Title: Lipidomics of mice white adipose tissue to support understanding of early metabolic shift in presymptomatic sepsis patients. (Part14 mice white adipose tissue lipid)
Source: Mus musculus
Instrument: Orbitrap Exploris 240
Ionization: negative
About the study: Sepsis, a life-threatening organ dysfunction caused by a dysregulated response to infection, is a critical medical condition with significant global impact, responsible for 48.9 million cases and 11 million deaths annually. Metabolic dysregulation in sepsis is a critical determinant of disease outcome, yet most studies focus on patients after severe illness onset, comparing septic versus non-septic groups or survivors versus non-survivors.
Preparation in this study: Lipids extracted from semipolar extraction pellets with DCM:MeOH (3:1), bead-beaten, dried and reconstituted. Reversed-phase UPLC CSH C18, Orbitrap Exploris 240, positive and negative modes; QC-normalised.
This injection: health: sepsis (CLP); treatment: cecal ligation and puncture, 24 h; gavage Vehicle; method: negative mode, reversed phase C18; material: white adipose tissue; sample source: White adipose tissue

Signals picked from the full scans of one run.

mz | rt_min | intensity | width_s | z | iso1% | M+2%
1030.467 | 7.34 | 1.7e5 | 7 | 1 | 78 | -
371.066 | 7.35 | 2.3e5 | 6 | 1 | 29 | -
231.932 | 7.35 | 2.1e5 | 12 | - | - | -
877.215 | 7.35 | 2.0e5 | 10 | - | - | -
1052.453 | 7.35 | 1.5e5 | 7 | - | - | -
1086.476 | 7.36 | 2.3e5 | 12 | - | - | -
585.329 | 7.36 | 1.7e5 | 14 | - | - | -
911.525 | 7.36 | 1.4e5 | 9 | - | - | -
816.531 | 7.37 | 6.0e5 | 10 | 1 | 53 | 49
803.195 | 7.37 | 2.9e5 | 9 | 1 | 77 | -
297.047 | 7.37 | 2.8e5 | 8 | - | - | -
878.216 | 7.37 | 2.1e5 | 10 | 1 | 75 | 41
956.517 | 7.38 | 1.0e6 | 9 | 1 | 58 | 20
895.154 | 7.38 | 2.1e5 | 12 | 1 | 51 | -
1024.504 | 7.39 | 4.5e5 | 10 | 1 | 65 | -
491.359 | 7.39 | 2.9e5 | 12 | - | - | -
1031.537 | 7.39 | 2.3e5 | 9 | 1 | 53 | -
963.538 | 7.39 | 2.3e5 | 10 | 1 | 41 | -
892.465 | 7.39 | 1.6e5 | 8 | 1 | 62 | -
1017.485 | 7.41 | 2.3e5 | 9 | 1 | 75 | -
805.195 | 7.41 | 2.2e5 | 8 | 1 | 43 | 25
830.494 | 7.41 | 2.2e5 | 8 | 1 | 53 | 21
946.492 | 7.41 | 1.6e5 | 8 | - | - | -
972.491 | 7.41 | 1.5e5 | 10 | 1 | 68 | 73
522.195 | 7.41 | 1.4e5 | 16 | - | - | -
878.522 | 7.42 | 3.3e5 | 10 | 1 | 58 | 19
843.549 | 7.42 | 2.8e5 | 10 | - | - | -
884.518 | 7.42 | 2.1e5 | 10 | - | - | -
1085.475 | 7.42 | 2.0e5 | 10 | - | - | -
940.540 | 7.42 | 1.7e5 | 10 | 1 | 72 | 41
1040.478 | 7.42 | 1.3e5 | 10 | 1 | 73 | -
962.534 | 7.43 | 4.0e5 | 10 | - | - | -
910.521 | 7.43 | 2.5e5 | 9 | - | - | -
911.568 | 7.43 | 1.9e5 | 7 | 1 | 62 | 27
1092.493 | 7.43 | 1.7e5 | 11 | 1 | 60 | 20
1154.464 | 7.43 | 1.6e5 | 10 | 1 | 64 | 27
826.478 | 7.43 | 1.3e5 | 9 | - | - | -
760.513 | 7.44 | 2.8e5 | 12 | 1 | 45 | -
207.976 | 7.45 | 2.5e5 | 44 | - | - | -
252.997 | 7.46 | 1.3e5 | 45 | - | - | -
814.500 | 7.47 | 1.5e5 | 8 | - | - | -
720.497 | 7.48 | 3.4e5 | 8 | - | - | -
210.950 | 7.49 | 7.4e5 | 77 | - | - | -
229.874 | 7.49 | 2.8e5 | 83 | - | - | -
271.921 | 7.49 | 1.9e5 | 48 | - | - | -
696.278 | 7.50 | 3.9e5 | 7 | 1 | 47 | 99
346.018 | 7.50 | 1.9e5 | 47 | - | - | -
693.437 | 7.50 | 1.3e5 | 5 | 1 | 38 | -
261.892 | 7.51 | 2.4e5 | 10 | - | - | -
706.307 | 7.51 | 2.3e5 | 7 | 1 | 41 | 62
721.500 | 7.51 | 1.7e5 | 9 | - | - | -
257.819 | 7.51 | 1.4e5 | 12 | - | - | -
625.449 | 7.51 | 1.3e5 | 7 | 1 | 38 | -
700.273 | 7.51 | 1.3e5 | 5 | - | - | -
492.109 | 7.53 | 1.7e5 | 9 | 1 | 34 | -
303.939 | 7.54 | 1.6e5 | 7 | - | - | -
913.029 | 7.54 | 1.5e5 | 5 | - | - | -
205.840 | 7.55 | 3.6e5 | 10 | - | - | -
952.178 | 7.55 | 2.8e5 | 5 | - | - | -
914.027 | 7.55 | 2.4e5 | 4 | 1 | 55 | 46
954.049 | 7.56 | 3.7e5 | 5 | 1 | 52 | 40
952.051 | 7.56 | 2.8e5 | 7 | 1 | 76 | -
968.085 | 7.56 | 2.4e5 | 5 | 1 | 81 | 108
958.055 | 7.56 | 1.8e5 | 5 | 1 | 87 | 99
912.031 | 7.56 | 1.4e5 | 5 | - | - | -
930.111 | 7.57 | 3.1e5 | 6 | - | - | -
982.086 | 7.57 | 1.9e5 | 7 | 1 | 58 | -
919.485 | 7.57 | 1.3e5 | 10 | - | - | -
859.185 | 7.58 | 4.7e5 | 6 | 1 | 60 | 67
962.082 | 7.58 | 4.1e5 | 7 | 1 | 86 | 82
955.121 | 7.58 | 2.0e5 | 10 | - | - | -
931.102 | 7.58 | 1.4e5 | 5 | - | - | -
986.469 | 7.58 | 1.3e5 | 11 | - | - | -
920.562 | 7.59 | 7.1e5 | 9 | - | - | -
203.087 | 7.59 | 5.0e5 | 14 | - | - | -
892.171 | 7.59 | 2.3e5 | 7 | - | - | -
697.328 | 7.59 | 1.6e5 | 7 | - | - | -
201.071 | 7.59 | 1.3e5 | 8 | - | - | -
815.178 | 7.60 | 8.9e5 | 7 | - | - | -
659.354 | 7.60 | 8.8e5 | 6 | 1 | 37 | 60
816.179 | 7.60 | 7.9e5 | 8 | - | - | -
748.520 | 7.60 | 4.6e5 | 13 | 1 | 21 | -
893.158 | 7.60 | 4.3e5 | 8 | 1 | 77 | 69
982.533 | 7.60 | 4.2e5 | 9 | 1 | 52 | -
931.155 | 7.60 | 3.2e5 | 8 | 1 | 58 | -
842.547 | 7.60 | 2.6e5 | 9 | - | - | -
573.466 | 7.60 | 2.5e5 | 6 | - | - | -
671.100 | 7.60 | 2.4e5 | 7 | 1 | 53 | 46
1050.520 | 7.60 | 2.2e5 | 8 | 1 | 53 | -
855.133 | 7.60 | 2.0e5 | 8 | 1 | 54 | -
695.330 | 7.60 | 1.9e5 | 7 | - | - | -
929.536 | 7.60 | 1.8e5 | 6 | 1 | 74 | -
854.133 | 7.60 | 1.8e5 | 5 | - | - | -
844.547 | 7.60 | 1.7e5 | 18 | - | - | -
988.550 | 7.60 | 1.7e5 | 8 | 1 | 74 | -
787.531 | 7.60 | 1.7e5 | 5 | - | - | -
651.461 | 7.60 | 1.6e5 | 5 | - | - | -
881.154 | 7.60 | 1.6e5 | 6 | 1 | 69 | -
745.050 | 7.60 | 1.5e5 | 5 | - | - | -
991.505 | 7.60 | 1.5e5 | 5 | - | - | -
880.153 | 7.60 | 1.4e5 | 6 | - | - | -
856.510 | 7.61 | 4.5e5 | 7 | 1 | 49 | -
653.088 | 7.61 | 3.0e5 | 6 | 1 | 51 | -
918.481 | 7.61 | 2.1e5 | 10 | - | - | -
853.134 | 7.61 | 2.0e5 | 8 | - | - | -
904.537 | 7.61 | 2.0e5 | 6 | 1 | 46 | -
878.512 | 7.61 | 1.4e5 | 10 | - | - | -
231.871 | 7.61 | 1.4e5 | 16 | - | - | -
669.382 | 7.62 | 8.6e5 | 8 | 1 | 48 | 43
744.563 | 7.62 | 6.3e5 | 8 | - | - | -
679.411 | 7.62 | 6.3e5 | 7 | 1 | 35 | -
921.565 | 7.62 | 4.2e5 | 10 | 1 | 24 | -
954.122 | 7.62 | 3.2e5 | 7 | - | - | -
953.122 | 7.62 | 3.0e5 | 7 | - | - | -
203.074 | 7.62 | 2.2e5 | 12 | - | - | -
936.537 | 7.62 | 1.5e5 | 5 | 1 | 61 | -
924.495 | 7.62 | 1.4e5 | 10 | - | - | -
894.481 | 7.63 | 3.3e5 | 10 | - | - | -
650.458 | 7.63 | 3.1e5 | 7 | - | - | -
955.451 | 7.63 | 2.0e5 | 9 | - | - | -
534.489 | 7.63 | 1.7e5 | 7 | - | - | -
685.151 | 7.64 | 2.8e5 | 7 | 1 | 56 | 45
900.498 | 7.64 | 1.5e5 | 10 | - | - | -
832.510 | 7.66 | 4.0e5 | 9 | 1 | 55 | -
745.566 | 7.66 | 2.7e5 | 8 | - | - | -
786.528 | 7.66 | 2.7e5 | 10 | - | - | -
962.469 | 7.66 | 1.8e5 | 7 | - | - | -
895.485 | 7.67 | 1.8e5 | 9 | - | - | -
760.189 | 7.67 | 1.5e5 | 5 | - | - | -
593.122 | 7.68 | 6.4e5 | 8 | - | - | -
922.494 | 7.68 | 1.7e5 | 11 | - | - | -
797.164 | 7.69 | 3.6e5 | 8 | 1 | 44 | 24
445.084 | 7.69 | 2.4e5 | 7 | - | - | -
886.520 | 7.69 | 2.3e5 | 9 | 1 | 80 | -
900.120 | 7.69 | 1.8e5 | 8 | - | - | -
948.490 | 7.69 | 1.6e5 | 10 | - | - | -
932.517 | 7.70 | 1.0e6 | 10 | 1 | 53 | 23
871.184 | 7.70 | 9.1e5 | 7 | 1 | 68 | -
505.051 | 7.70 | 3.9e5 | 6 | 1 | 41 | 27
952.097 | 7.70 | 2.3e5 | 8 | - | - | -
641.106 | 7.70 | 1.9e5 | 6 | 1 | 51 | 43
757.191 | 7.71 | 4.3e5 | 6 | 1 | 74 | 63
938.534 | 7.71 | 4.2e5 | 11 | 1 | 51 | -
829.193 | 7.71 | 3.6e5 | 7 | 1 | 80 | 60
594.123 | 7.71 | 3.4e5 | 10 | - | - | -
854.522 | 7.71 | 3.1e5 | 10 | 1 | 53 | -
916.539 | 7.71 | 1.7e5 | 8 | 1 | 67 | 54
990.478 | 7.71 | 1.4e5 | 9 | - | - | -
1016.478 | 7.71 | 1.3e5 | 9 | 1 | 87 | -
793.168 | 7.72 | 9.6e5 | 7 | 1 | 70 | 94
792.531 | 7.72 | 6.5e5 | 9 | 1 | 55 | 42
1000.505 | 7.72 | 4.9e5 | 11 | 1 | 64 | 24
820.188 | 7.72 | 4.7e5 | 7 | 1 | 66 | 66
819.550 | 7.72 | 2.8e5 | 11 | - | - | -
993.486 | 7.72 | 2.7e5 | 10 | 1 | 64 | -
860.518 | 7.72 | 2.4e5 | 10 | - | - | -
1130.463 | 7.72 | 1.7e5 | 14 | - | - | -
847.086 | 7.72 | 1.4e5 | 6 | 1 | 45 | 68
874.159 | 7.73 | 8.3e5 | 16 | 1 | 79 | -
1062.477 | 7.73 | 2.5e5 | 10 | 1 | 47 | -
1007.536 | 7.73 | 2.2e5 | 9 | 1 | 48 | -
953.095 | 7.73 | 2.0e5 | 6 | 1 | 81 | -
1061.474 | 7.73 | 2.0e5 | 8 | - | - | -
901.120 | 7.73 | 1.8e5 | 6 | - | - | -
916.165 | 7.73 | 1.5e5 | 7 | 1 | 83 | -
299.002 | 7.74 | 3.7e5 | 74 | - | - | -
882.055 | 7.74 | 2.4e5 | 7 | 1 | 60 | 107
1068.494 | 7.74 | 1.9e5 | 14 | 1 | 58 | -
877.159 | 7.74 | 1.3e5 | 10 | - | - | -
836.540 | 7.75 | 6.5e5 | 9 | 1 | 51 | 17
493.242 | 7.75 | 4.3e5 | 47 | 1 | 30 | -
256.955 | 7.76 | 6.4e5 | 77 | - | - | -
688.492 | 7.78 | 1.6e5 | 8 | 1 | 43 | -
204.974 | 7.78 | 1.4e5 | 21 | - | - | -
219.845 | 7.81 | 7.3e5 | 18 | - | - | -
263.889 | 7.81 | 1.9e5 | 17 | - | - | -
221.842 | 7.82 | 4.9e5 | 19 | - | - | -
207.837 | 7.82 | 4.2e5 | 18 | - | - | -
205.840 | 7.82 | 4.0e5 | 18 | - | - | -
229.921 | 7.82 | 2.8e5 | 18 | - | - | -
261.892 | 7.82 | 2.7e5 | 19 | - | - | -
231.918 | 7.82 | 1.9e5 | 19 | - | - | -
217.866 | 7.83 | 3.0e5 | 20 | - | - | -
722.294 | 7.83 | 1.9e5 | 14 | - | - | -
257.819 | 7.83 | 1.5e5 | 17 | - | - | -
255.822 | 7.83 | 1.4e5 | 16 | - | - | -
854.061 | 7.85 | 3.3e5 | 6 | 1 | 53 | 51
724.291 | 7.85 | 1.8e5 | 13 | 1 | 40 | 36
862.092 | 7.86 | 5.0e5 | 7 | 1 | 62 | 82
852.062 | 7.86 | 2.6e5 | 6 | 1 | 82 | -
722.512 | 7.86 | 1.7e5 | 9 | 1 | 45 | -
708.497 | 7.86 | 1.4e5 | 9 | 1 | 49 | -
843.167 | 7.87 | 5.3e5 | 7 | 1 | 70 | 59
872.120 | 7.87 | 2.2e5 | 7 | 1 | 67 | 55
761.581 | 7.88 | 3.2e5 | 9 | 1 | 45 | 15
939.160 | 7.88 | 1.5e5 | 8 | 1 | 73 | 62
947.182 | 7.91 | 3.2e5 | 13 | - | - | -
860.580 | 7.91 | 1.5e5 | 9 | 1 | 51 | -
933.103 | 7.91 | 1.4e5 | 8 | 1 | 70 | -
869.165 | 7.92 | 3.7e5 | 8 | 1 | 78 | 95
984.618 | 7.92 | 2.8e5 | 8 | 1 | 72 | 72
1026.520 | 7.92 | 2.5e5 | 12 | 1 | 61 | 21
590.215 | 7.93 | 9.7e5 | 10 | 1 | 40 | 91
896.563 | 7.93 | 8.3e5 | 12 | 1 | 61 | 15
893.155 | 7.93 | 7.6e5 | 8 | 1 | 82 | 73
833.189 | 7.93 | 7.4e5 | 6 | 1 | 67 | 59
591.348 | 7.93 | 6.4e5 | 8 | 1 | 35 | 9
648.482 | 7.93 | 5.8e5 | 6 | 1 | 37 | -
879.193 | 7.93 | 5.7e5 | 7 | 1 | 81 | 71
567.088 | 7.93 | 4.4e5 | 6 | 1 | 46 | 37
620.301 | 7.93 | 4.2e5 | 8 | 1 | 40 | -
803.105 | 7.93 | 4.0e5 | 8 | 1 | 71 | 57
570.466 | 7.93 | 3.7e5 | 7 | 1 | 40 | 37
594.209 | 7.93 | 3.0e5 | 10 | - | - | -
597.485 | 7.93 | 2.4e5 | 8 | 1 | 41 | -
964.549 | 7.93 | 2.1e5 | 11 | - | - | -
660.255 | 7.93 | 1.7e5 | 8 | 1 | 51 | 50
659.354 | 7.93 | 1.6e5 | 8 | 1 | 35 | 83
601.247 | 7.94 | 7.2e5 | 10 | - | - | -
958.533 | 7.94 | 4.7e5 | 12 | 1 | 53 | 22
994.648 | 7.94 | 4.2e5 | 6 | 1 | 67 | 47
521.083 | 7.94 | 3.5e5 | 7 | 1 | 48 | 33
868.465 | 7.94 | 2.9e5 | 9 | - | - | -
808.509 | 7.94 | 2.7e5 | 11 | 1 | 48 | -
878.591 | 7.94 | 2.1e5 | 10 | 1 | 68 | 25
624.325 | 7.94 | 1.9e5 | 10 | - | - | -
880.537 | 7.94 | 1.4e5 | 12 | 1 | 61 | -
604.239 | 7.95 | 2.3e5 | 10 | 1 | 39 | -
669.383 | 7.95 | 1.7e5 | 7 | - | - | -
863.162 | 7.95 | 1.6e5 | 6 | 1 | 86 | 72
817.157 | 7.95 | 1.4e5 | 8 | - | - | -
870.480 | 7.96 | 2.0e5 | 10 | - | - | -
936.452 | 7.96 | 1.7e5 | 9 | 1 | 45 | -
874.481 | 7.96 | 1.5e5 | 7 | 1 | 38 | -
820.547 | 7.96 | 1.4e5 | 12 | 1 | 35 | -
818.547 | 7.97 | 2.8e5 | 12 | - | - | -
806.495 | 7.98 | 4.5e5 | 9 | 1 | 50 | -
869.468 | 7.98 | 1.5e5 | 9 | - | - | -
1047.115 | 8.05 | 3.6e5 | 14 | - | - | -
242.943 | 8.05 | 3.2e5 | 80 | - | - | -
304.914 | 8.06 | 7.8e5 | 82 | - | - | -
1090.105 | 8.06 | 5.5e5 | 13 | 1 | 101 | -
995.197 | 8.06 | 2.4e5 | 10 | - | - | -
502.859 | 8.06 | 1.9e5 | 16 | - | - | -
1078.107 | 8.06 | 1.8e5 | 12 | - | - | -
746.513 | 8.06 | 1.5e5 | 9 | - | - | -
1135.150 | 8.06 | 1.4e5 | 4 | - | - | -
1068.066 | 8.07 | 4.7e5 | 12 | 1 | 84 | 78
1065.214 | 8.07 | 3.3e5 | 11 | - | - | -
1038.129 | 8.07 | 3.3e5 | 14 | 1 | 100 | -
1066.067 | 8.07 | 3.2e5 | 12 | - | - | -
1094.100 | 8.07 | 2.6e5 | 13 | - | - | -
1057.099 | 8.07 | 1.9e5 | 10 | - | - | -
1063.126 | 8.07 | 1.7e5 | 14 | 1 | 98 | -
790.537 | 8.07 | 1.6e5 | 7 | - | - | -
1120.137 | 8.07 | 1.6e5 | 10 | 1 | 59 | -
1077.108 | 8.07 | 1.6e5 | 11 | - | - | -
1067.133 | 8.07 | 1.5e5 | 7 | - | - | -
1054.153 | 8.08 | 8.3e5 | 15 | - | - | -
1063.227 | 8.08 | 2.8e5 | 10 | - | - | -
1108.109 | 8.08 | 2.1e5 | 12 | - | - | -
1067.208 | 8.08 | 1.7e5 | 9 | - | - | -
1008.151 | 8.08 | 1.3e5 | 10 | - | - | -
836.581 | 8.09 | 8.7e5 | 9 | 1 | 48 | 18
1028.097 | 8.09 | 2.8e5 | 14 | - | - | -
299.044 | 8.09 | 2.1e5 | 7 | - | - | -
996.198 | 8.09 | 2.1e5 | 10 | 1 | 68 | -
1073.179 | 8.09 | 2.0e5 | 12 | - | - | -
1072.180 | 8.09 | 1.8e5 | 12 | - | - | -
955.125 | 8.09 | 1.4e5 | 7 | - | - | -
224.027 | 8.10 | 7.5e5 | 7 | - | - | -
225.025 | 8.10 | 5.4e5 | 8 | - | - | -
298.047 | 8.10 | 3.1e5 | 7 | - | - | -
976.232 | 8.10 | 2.9e5 | 7 | - | - | -
463.114 | 8.10 | 2.7e5 | 9 | - | - | -
1006.155 | 8.10 | 2.4e5 | 9 | - | - | -
288.936 | 8.10 | 2.2e5 | 35 | - | - | -
952.332 | 8.10 | 2.2e5 | 3 | - | - | -
1110.108 | 8.10 | 2.0e5 | 10 | 1 | 79 | -
310.931 | 8.10 | 2.0e5 | 7 | - | - | -
508.876 | 8.10 | 1.5e5 | 11 | - | - | -
986.213 | 8.10 | 1.5e5 | 9 | 1 | 84 | 72
1089.183 | 8.10 | 1.5e5 | 8 | - | - | -
1080.111 | 8.10 | 1.4e5 | 15 | - | - | -
241.056 | 8.11 | 8.1e5 | 8 | - | - | -
1093.103 | 8.11 | 4.0e5 | 12 | - | - | -
995.124 | 8.11 | 3.5e5 | 8 | 1 | 100 | 101
507.121 | 8.11 | 3.1e5 | 8 | 1 | 50 | -
1005.152 | 8.11 | 2.3e5 | 8 | - | - | -
201.071 | 8.11 | 2.1e5 | 6 | - | - | -
372.901 | 8.11 | 1.8e5 | 14 | - | - | -
993.201 | 8.11 | 1.7e5 | 11 | - | - | -
1075.108 | 8.11 | 1.5e5 | 11 | 1 | 108 | -
1031.163 | 8.11 | 1.4e5 | 7 | - | - | -
1026.195 | 8.12 | 9.0e5 | 12 | 1 | 39 | -
203.087 | 8.12 | 7.3e5 | 16 | - | - | -
579.070 | 8.12 | 3.7e5 | 7 | 1 | 45 | -
1067.068 | 8.12 | 3.3e5 | 12 | - | - | -
1066.207 | 8.12 | 2.6e5 | 12 | - | - | -
203.074 | 8.12 | 2.5e5 | 16 | - | - | -
1064.222 | 8.12 | 2.4e5 | 12 | - | - | -
440.888 | 8.12 | 2.2e5 | 14 | - | - | -
994.201 | 8.12 | 1.8e5 | 10 | - | - | -
1054.089 | 8.12 | 1.7e5 | 9 | - | - | -
952.108 | 8.12 | 1.7e5 | 5 | - | - | -
1072.063 | 8.12 | 1.7e5 | 11 | - | - | -
1058.101 | 8.12 | 1.6e5 | 5 | - | - | -
320.886 | 8.12 | 1.4e5 | 8 | - | - | -
248.900 | 8.12 | 1.3e5 | 16 | - | - | -
1019.221 | 8.14 | 1.0e6 | 12 | 1 | 82 | -
461.116 | 8.14 | 9.4e5 | 9 | 1 | 34 | -
741.159 | 8.14 | 2.8e5 | 7 | 1 | 73 | -
669.120 | 8.14 | 2.8e5 | 9 | 1 | 52 | 48
1049.158 | 8.14 | 2.4e5 | 13 | - | - | -
1007.151 | 8.14 | 2.3e5 | 10 | - | - | -
1134.149 | 8.14 | 2.1e5 | 18 | - | - | -
1090.181 | 8.14 | 2.1e5 | 8 | 1 | 55 | -
1118.137 | 8.14 | 2.1e5 | 12 | 1 | 97 | -
1109.109 | 8.14 | 1.9e5 | 12 | - | - | -
1056.155 | 8.14 | 1.7e5 | 15 | - | - | -
985.212 | 8.14 | 1.4e5 | 7 | - | - | -
1092.104 | 8.15 | 5.7e5 | 13 | - | - | -
1100.133 | 8.15 | 3.8e5 | 13 | 1 | 97 | 86
1055.093 | 8.15 | 2.4e5 | 10 | 1 | 93 | -
1079.112 | 8.15 | 1.8e5 | 14 | - | - | -
1065.127 | 8.15 | 1.6e5 | 12 | - | - | -
434.872 | 8.15 | 1.5e5 | 19 | - | - | -
1071.179 | 8.16 | 2.2e5 | 10 | - | - | -
1029.098 | 8.16 | 2.0e5 | 14 | - | - | -
969.095 | 8.16 | 1.5e5 | 16 | - | - | -
1055.156 | 8.18 | 3.8e5 | 14 | - | - | -
1048.159 | 8.18 | 1.9e5 | 14 | - | - | -
1133.152 | 8.18 | 1.5e5 | 5 | - | - | -
966.102 | 8.19 | 2.5e5 | 13 | 1 | 90 | 102
976.131 | 8.19 | 2.2e5 | 10 | 1 | 63 | 80
1103.133 | 8.19 | 2.1e5 | 14 | 1 | 74 | -
760.548 | 8.19 | 2.0e5 | 8 | 1 | 49 | -
912.571 | 8.19 | 1.5e5 | 5 | - | - | -
962.468 | 8.20 | 3.5e5 | 9 | 1 | 50 | -
773.533 | 8.20 | 2.1e5 | 8 | 1 | 76 | -
928.565 | 8.20 | 1.7e5 | 10 | - | - | -
848.544 | 8.20 | 1.6e5 | 9 | - | - | -
832.510 | 8.21 | 7.1e5 | 9 | 1 | 60 | -
900.498 | 8.21 | 2.6e5 | 9 | 1 | 36 | -
892.172 | 8.21 | 2.2e5 | 8 | 1 | 85 | -
653.088 | 8.21 | 2.2e5 | 9 | - | - | -
970.088 | 8.21 | 1.9e5 | 8 | - | - | -
1084.130 | 8.21 | 1.5e5 | 9 | - | - | -
840.575 | 8.21 | 1.3e5 | 10 | - | - | -
894.481 | 8.22 | 4.2e5 | 10 | 1 | 56 | 17
937.103 | 8.22 | 3.7e5 | 7 | 1 | 37 | -
887.565 | 8.22 | 3.7e5 | 7 | 1 | 59 | -
859.184 | 8.22 | 3.6e5 | 7 | - | - | -
911.566 | 8.22 | 2.9e5 | 6 | - | - | -
744.226 | 8.22 | 2.2e5 | 7 | - | - | -
862.184 | 8.22 | 1.9e5 | 7 | - | - | -
654.089 | 8.22 | 1.8e5 | 7 | 1 | 67 | -
822.482 | 8.22 | 1.8e5 | 6 | - | - | -
962.051 | 8.22 | 1.6e5 | 7 | - | - | -
921.085 | 8.22 | 1.5e5 | 5 | - | - | -
920.082 | 8.22 | 1.3e5 | 6 | - | - | -
921.565 | 8.23 | 2.0e5 | 9 | - | - | -
982.088 | 8.23 | 1.9e5 | 7 | 1 | 71 | 86
958.060 | 8.23 | 1.9e5 | 8 | 1 | 97 | 108
796.597 | 8.24 | 4.1e5 | 8 | - | - | -
787.575 | 8.24 | 1.8e5 | 7 | - | - | -
865.591 | 8.26 | 5.3e5 | 9 | 1 | 57 | 17
855.595 | 8.26 | 3.0e5 | 9 | 1 | 29 | -
930.111 | 8.26 | 2.8e5 | 8 | 1 | 91 | -
860.185 | 8.26 | 2.8e5 | 8 | 1 | 87 | -
927.562 | 8.26 | 2.8e5 | 9 | 2 | 76 | -
901.180 | 8.26 | 2.2e5 | 9 | - | - | -
671.100 | 8.26 | 1.9e5 | 6 | 1 | 60 | 71
750.134 | 8.26 | 1.9e5 | 9 | - | - | -
995.549 | 8.26 | 1.9e5 | 8 | - | - | -
933.577 | 8.26 | 1.7e5 | 9 | - | - | -
920.561 | 8.28 | 2.3e5 | 10 | - | - | -
876.158 | 8.28 | 1.6e5 | 9 | - | - | -
862.597 | 8.29 | 4.4e5 | 9 | 1 | 49 | -
790.561 | 8.29 | 2.4e5 | 11 | - | - | -
982.533 | 8.29 | 1.5e5 | 16 | - | - | -
521.082 | 8.30 | 8.5e5 | 7 | 1 | 48 | 32
879.194 | 8.30 | 4.0e5 | 6 | 1 | 81 | 71
782.494 | 8.30 | 3.2e5 | 9 | 1 | 41 | -
845.475 | 8.30 | 1.4e5 | 11 | - | - | -
940.523 | 8.31 | 2.2e5 | 9 | 1 | 58 | -
445.084 | 8.31 | 1.4e5 | 9 | - | - | -
878.551 | 8.33 | 3.4e5 | 11 | 1 | 44 | -
844.471 | 8.33 | 2.3e5 | 13 | - | - | -
892.085 | 8.33 | 2.1e5 | 12 | 1 | 85 | 93
757.191 | 8.34 | 1.6e5 | 7 | - | - | -
795.166 | 8.35 | 1.7e5 | 7 | 1 | 51 | 39
902.114 | 8.37 | 3.1e5 | 10 | 1 | 63 | 59
636.278 | 8.37 | 1.6e5 | 8 | - | - | -
793.170 | 8.37 | 1.5e5 | 7 | 1 | 77 | -
944.457 | 8.38 | 3.4e5 | 9 | 1 | 54 | 18
1085.126 | 8.38 | 1.7e5 | 9 | 1 | 108 | -
595.099 | 8.38 | 1.5e5 | 9 | 1 | 54 | -
814.500 | 8.39 | 9.3e5 | 9 | 1 | 54 | 14
876.470 | 8.39 | 5.8e5 | 9 | 1 | 53 | 15
